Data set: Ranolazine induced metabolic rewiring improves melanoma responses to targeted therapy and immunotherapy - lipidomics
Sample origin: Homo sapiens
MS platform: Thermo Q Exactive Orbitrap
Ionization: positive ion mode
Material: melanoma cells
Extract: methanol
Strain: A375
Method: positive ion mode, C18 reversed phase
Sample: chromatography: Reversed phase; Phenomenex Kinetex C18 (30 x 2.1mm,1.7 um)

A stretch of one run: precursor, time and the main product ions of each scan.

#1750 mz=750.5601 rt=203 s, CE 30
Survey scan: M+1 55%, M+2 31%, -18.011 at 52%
ProductMz	88.1128	92.1044	674.4340	376.1173	528.5864	242.9607	62.8850	56.9739
RelativeIntensity	1.00	0.04	0.04	0.04	0.03	0.03	0.03	0.03

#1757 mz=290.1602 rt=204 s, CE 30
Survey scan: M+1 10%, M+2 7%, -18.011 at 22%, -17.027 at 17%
ProductMz	169.0864	205.9882	92.1047	139.1121	185.1178	127.0756	101.0605	237.1119
RelativeIntensity	1.00	0.47	0.47	0.35	0.32	0.30	0.22	0.22

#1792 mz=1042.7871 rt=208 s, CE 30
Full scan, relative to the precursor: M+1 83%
ProductMz	573.8941	139.8468	270.8774	82.0840
RelativeIntensity	1.00	0.93	0.81	0.75

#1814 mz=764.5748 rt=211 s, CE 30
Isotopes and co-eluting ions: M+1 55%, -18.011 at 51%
ProductMz	102.1283	88.1125	458.2686	139.0302	159.0316	95.0859	263.9360
RelativeIntensity	1.00	0.04	0.04	0.04	0.04	0.04	0.03

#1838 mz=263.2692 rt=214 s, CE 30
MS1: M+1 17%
ProductMz	132.1385	146.1540	86.0972	90.0920
RelativeIntensity	1.00	0.09	0.04	0.02

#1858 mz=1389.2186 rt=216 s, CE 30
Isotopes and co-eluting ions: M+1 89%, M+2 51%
ProductMz	369.3522	442.3753	430.3537
RelativeIntensity	1.00	0.47	0.45

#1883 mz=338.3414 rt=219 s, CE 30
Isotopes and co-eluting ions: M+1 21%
ProductMz	92.1007	83.0863	338.3415	95.0865	57.0708	97.1017	111.0807	71.0864	69.0707	163.1492	135.1171	170.1538	184.1073	245.1121	97.0652	81.0706
RelativeIntensity	1.00	0.87	0.81	0.62	0.55	0.51	0.48	0.47	0.43	0.40	0.39	0.34	0.31	0.30	0.29	0.27

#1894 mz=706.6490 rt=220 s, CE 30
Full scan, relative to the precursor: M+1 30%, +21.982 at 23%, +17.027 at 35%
ProductMz	184.0739	92.1022	369.3525	571.9537	173.8762	74.9358	69.8862	50.0176
RelativeIntensity	1.00	0.81	0.31	0.22	0.21	0.20	0.17	0.16

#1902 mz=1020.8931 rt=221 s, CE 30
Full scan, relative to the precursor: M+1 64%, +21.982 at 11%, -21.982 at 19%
ProductMz	88.1126	436.8116	476.5115	95.0861	86.1133
RelativeIntensity	1.00	0.45	0.38	0.36	0.34

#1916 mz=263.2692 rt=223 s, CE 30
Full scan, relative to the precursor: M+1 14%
ProductMz	132.1385	146.1539	92.1031	86.0972
RelativeIntensity	1.00	0.10	0.05	0.03

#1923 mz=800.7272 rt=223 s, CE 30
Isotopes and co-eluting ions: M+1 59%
ProductMz	92.1061	369.3525	92.0997	184.0728	95.0861	147.1170	152.9865	576.9610	214.9216	236.7787	189.1628	71.0863
RelativeIntensity	1.00	0.78	0.58	0.47	0.44	0.37	0.35	0.35	0.32	0.32	0.32	0.27

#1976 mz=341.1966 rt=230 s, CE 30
ProductMz	92.1031	97.0655	173.0966	71.0863	123.0809	123.1171	57.0707	267.2421	97.1015	141.8818	277.1321	307.8800	91.0110
RelativeIntensity	1.00	0.67	0.61	0.60	0.48	0.46	0.44	0.41	0.41	0.40	0.38	0.38	0.37

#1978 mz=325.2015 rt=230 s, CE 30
ProductMz	123.0807	92.1013	113.0605	152.1686	100.0037	62.0006
RelativeIntensity	1.00	0.55	0.47	0.42	0.40	0.34

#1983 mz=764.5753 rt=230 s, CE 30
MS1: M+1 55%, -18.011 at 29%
ProductMz	102.1284	92.1027	171.8031	184.0734	441.4243	88.1124	60.0816	210.7803
RelativeIntensity	1.00	0.08	0.06	0.06	0.05	0.05	0.05	0.05

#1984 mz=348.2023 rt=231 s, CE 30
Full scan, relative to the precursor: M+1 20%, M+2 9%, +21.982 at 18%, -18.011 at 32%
ProductMz	169.0857	92.1038	251.2009	150.1142
RelativeIntensity	1.00	0.49	0.41	0.34

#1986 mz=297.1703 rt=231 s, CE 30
ProductMz	92.1011	92.1064	256.2640	123.0811	246.1864	109.0657	61.0640	107.0861
RelativeIntensity	1.00	0.49	0.46	0.37	0.36	0.32	0.31	0.30

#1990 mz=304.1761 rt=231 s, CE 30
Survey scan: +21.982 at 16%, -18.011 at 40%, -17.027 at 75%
ProductMz	123.0813	82.1401	77.5086	187.5448	168.8790	94.1919	57.5894	61.3278	65.6563
RelativeIntensity	1.00	0.80	0.78	0.76	0.74	0.73	0.71	0.70	0.67

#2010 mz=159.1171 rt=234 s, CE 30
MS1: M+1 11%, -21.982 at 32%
ProductMz	159.1168	99.0443	98.9847	118.1234	131.0859	144.0932	99.0808	92.1036	113.0606	71.0498
RelativeIntensity	1.00	0.19	0.19	0.19	0.14	0.12	0.11	0.10	0.09	0.07

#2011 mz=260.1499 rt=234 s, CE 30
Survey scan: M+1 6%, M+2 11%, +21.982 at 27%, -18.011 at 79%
ProductMz	92.1020	109.1017	145.1581	123.0811	178.8906
RelativeIntensity	1.00	0.93	0.49	0.47	0.44

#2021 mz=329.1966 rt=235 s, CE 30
ProductMz	102.1283	92.1025	314.2159	177.7968	99.0447	261.7248	82.0471
RelativeIntensity	1.00	0.47	0.44	0.43	0.40	0.40	0.34

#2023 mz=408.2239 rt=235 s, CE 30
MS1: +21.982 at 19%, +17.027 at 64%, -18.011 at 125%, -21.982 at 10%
ProductMz	283.0164	380.7841	217.9617	238.9816	200.8486	294.1074	329.0199	239.2303	95.0855	63.9084
RelativeIntensity	1.00	0.98	0.97	0.94	0.92	0.89	0.87	0.85	0.79	0.73

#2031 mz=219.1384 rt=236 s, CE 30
ProductMz	92.1030	98.9755	159.1161	219.1380	177.0913	161.1317	116.9857	74.1046	59.0645	54.9145
RelativeIntensity	1.00	0.70	0.69	0.60	0.57	0.54	0.48	0.41	0.38	0.35

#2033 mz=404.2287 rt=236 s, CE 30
ProductMz	88.1128	97.0652	227.8994	111.0453
RelativeIntensity	1.00	0.34	0.31	0.30

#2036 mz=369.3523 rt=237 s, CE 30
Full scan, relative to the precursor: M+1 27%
ProductMz	369.3504	147.1170	92.1032	95.0862	135.1173	161.1322	109.1019	81.0704	243.2107	83.0864	149.1323	123.1169	175.1480	121.1016	105.0702	189.1640	107.0862	111.1177	326.2981	84.1169
RelativeIntensity	1.00	0.66	0.64	0.62	0.51	0.50	0.47	0.41	0.35	0.34	0.31	0.30	0.29	0.27	0.26	0.26	0.22	0.20	0.20	0.18

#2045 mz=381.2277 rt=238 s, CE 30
ProductMz	109.1015	283.0150	240.1502	266.3158	72.9295	315.7758
RelativeIntensity	1.00	0.89	0.82	0.74	0.69	0.69

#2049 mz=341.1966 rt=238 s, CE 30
ProductMz	173.0962	97.0654	321.3974	121.1020	148.0769	151.9925	313.1831	100.9088	236.8312	83.0862	70.9072
RelativeIntensity	1.00	0.62	0.57	0.54	0.53	0.53	0.51	0.51	0.49	0.48	0.44

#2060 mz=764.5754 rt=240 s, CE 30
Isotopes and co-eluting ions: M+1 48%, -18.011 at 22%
ProductMz	102.1283	92.1054	82.6272	177.0437	63.8537	54.3574
RelativeIntensity	1.00	0.09	0.07	0.06	0.06	0.05

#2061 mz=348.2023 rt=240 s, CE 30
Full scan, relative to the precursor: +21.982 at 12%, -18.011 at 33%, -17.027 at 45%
ProductMz	169.0860	92.1037	177.1018	262.0920	322.3463
RelativeIntensity	1.00	0.74	0.48	0.45	0.41

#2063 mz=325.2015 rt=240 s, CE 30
ProductMz	95.0862	92.1045	160.1492	52.0472
RelativeIntensity	1.00	0.90	0.76	0.59

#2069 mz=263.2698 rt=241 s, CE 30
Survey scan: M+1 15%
ProductMz	132.1385	146.1540	86.0971
RelativeIntensity	1.00	0.09	0.04

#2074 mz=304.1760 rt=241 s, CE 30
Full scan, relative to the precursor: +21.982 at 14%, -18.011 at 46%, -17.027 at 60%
ProductMz	92.1023	222.5243	77.7291	59.2832	67.7490
RelativeIntensity	1.00	0.71	0.69	0.66	0.63

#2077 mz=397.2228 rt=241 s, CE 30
ProductMz	109.1018	92.1050	95.0863	92.1004	370.2961	152.0428
RelativeIntensity	1.00	0.80	0.63	0.61	0.57	0.50

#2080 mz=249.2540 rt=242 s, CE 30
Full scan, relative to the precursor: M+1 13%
ProductMz	132.1385	118.1231	86.0972
RelativeIntensity	1.00	0.41	0.05

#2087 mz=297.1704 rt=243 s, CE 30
ProductMz	92.1046	95.0861	111.0449	78.0457	123.1176	256.2629	78.9968
RelativeIntensity	1.00	0.39	0.39	0.37	0.37	0.34	0.30

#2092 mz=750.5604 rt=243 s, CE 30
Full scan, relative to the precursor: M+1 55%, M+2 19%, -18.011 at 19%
ProductMz	88.1127	92.1043	546.9429	308.1524	422.2389	491.9404	159.0463	284.3075	92.0991	60.9600	75.0605
RelativeIntensity	1.00	0.13	0.08	0.07	0.07	0.07	0.07	0.06	0.06	0.06	0.05

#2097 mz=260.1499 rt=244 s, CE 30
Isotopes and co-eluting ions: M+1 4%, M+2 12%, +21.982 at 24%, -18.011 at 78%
ProductMz	92.1035	97.0654	153.1761	227.0398	201.9410	207.1029	153.9357	109.1008	98.1046
RelativeIntensity	1.00	0.54	0.52	0.51	0.46	0.45	0.45	0.44	0.44

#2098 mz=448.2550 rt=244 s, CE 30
ProductMz	88.1127	135.0815	133.8646	181.1766	239.9551	75.0711	209.9708	79.9656	218.2554	67.9171
RelativeIntensity	1.00	0.49	0.38	0.38	0.38	0.37	0.35	0.35	0.34	0.32

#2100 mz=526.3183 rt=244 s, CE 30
ProductMz	88.1128	135.0809	251.1647	209.1174	102.1285	372.2374	283.0082	441.3469	147.9982
RelativeIntensity	1.00	0.81	0.66	0.59	0.40	0.39	0.39	0.38	0.33

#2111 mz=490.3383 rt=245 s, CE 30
ProductMz	88.1129	323.2701	375.8442	364.7301	138.0226	406.0958
RelativeIntensity	1.00	0.19	0.17	0.16	0.16	0.16

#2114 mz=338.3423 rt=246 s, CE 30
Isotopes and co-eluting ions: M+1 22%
ProductMz	83.0862	338.3409	97.1018	92.1027	81.0707	57.0708	303.3031	109.1015	69.0707	121.1020	111.1175	149.1319	283.8672	238.2424	95.0859	84.1181
RelativeIntensity	1.00	0.93	0.74	0.67	0.63	0.51	0.49	0.47	0.45	0.39	0.33	0.33	0.31	0.30	0.29	0.28

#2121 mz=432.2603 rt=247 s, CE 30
ProductMz	88.1128	92.1014	400.3050	128.0460	185.8802	397.9322	74.9467
RelativeIntensity	1.00	0.31	0.26	0.22	0.20	0.19	0.18

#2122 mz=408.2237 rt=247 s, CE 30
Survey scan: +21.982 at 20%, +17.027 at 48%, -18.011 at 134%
ProductMz	120.6272	157.7099	190.7752	89.6552	71.4261	79.5143	57.0432
RelativeIntensity	1.00	0.99	0.99	0.98	0.92	0.84	0.76

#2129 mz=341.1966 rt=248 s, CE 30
ProductMz	92.1039	81.0709	95.0863	109.1018	173.0970	123.0805	107.0860	97.0651	261.0757	71.0126	78.8691	277.8148	90.0332
RelativeIntensity	1.00	0.96	0.92	0.84	0.77	0.72	0.59	0.58	0.54	0.49	0.48	0.47	0.44

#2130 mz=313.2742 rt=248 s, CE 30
ProductMz	91.0549	313.2733	109.1017	71.0864	83.0864	176.2241	113.0955	138.0107	81.0706
RelativeIntensity	1.00	0.81	0.68	0.62	0.55	0.55	0.52	0.50	0.40

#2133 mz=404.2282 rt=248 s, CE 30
ProductMz	88.1126	283.0451	66.0226	208.7928
RelativeIntensity	1.00	0.57	0.56	0.54

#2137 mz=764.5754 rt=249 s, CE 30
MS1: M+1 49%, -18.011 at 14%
ProductMz	102.1283	318.3879	92.1007	74.0192
RelativeIntensity	1.00	0.09	0.08	0.08

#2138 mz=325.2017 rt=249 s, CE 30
ProductMz	92.1022	101.0603	135.0376	188.9340
RelativeIntensity	1.00	0.69	0.66	0.59

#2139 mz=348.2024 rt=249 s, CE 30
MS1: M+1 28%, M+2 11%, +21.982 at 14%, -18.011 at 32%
ProductMz	169.0858	92.1025	109.0653	337.0142	77.9427	90.1160	73.0483	70.0412	60.0571
RelativeIntensity	1.00	0.91	0.71	0.51	0.50	0.49	0.45	0.42	0.41

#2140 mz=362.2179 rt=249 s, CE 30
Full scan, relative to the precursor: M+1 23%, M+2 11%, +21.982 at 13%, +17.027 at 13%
ProductMz	92.1040	61.0917	79.9608	101.0072	111.0440
RelativeIntensity	1.00	0.65	0.63	0.58	0.58

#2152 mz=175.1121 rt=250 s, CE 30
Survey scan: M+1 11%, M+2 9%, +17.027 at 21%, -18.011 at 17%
ProductMz	175.1112	147.1167	119.0858	133.1008	92.1055	123.8559	79.9559	50.0023
RelativeIntensity	1.00	0.28	0.26	0.23	0.18	0.18	0.13	0.10

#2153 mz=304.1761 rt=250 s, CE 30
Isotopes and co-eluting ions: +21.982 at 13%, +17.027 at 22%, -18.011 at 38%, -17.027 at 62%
ProductMz	202.0788	188.8999	85.8917	61.0540
RelativeIntensity	1.00	0.79	0.74	0.64
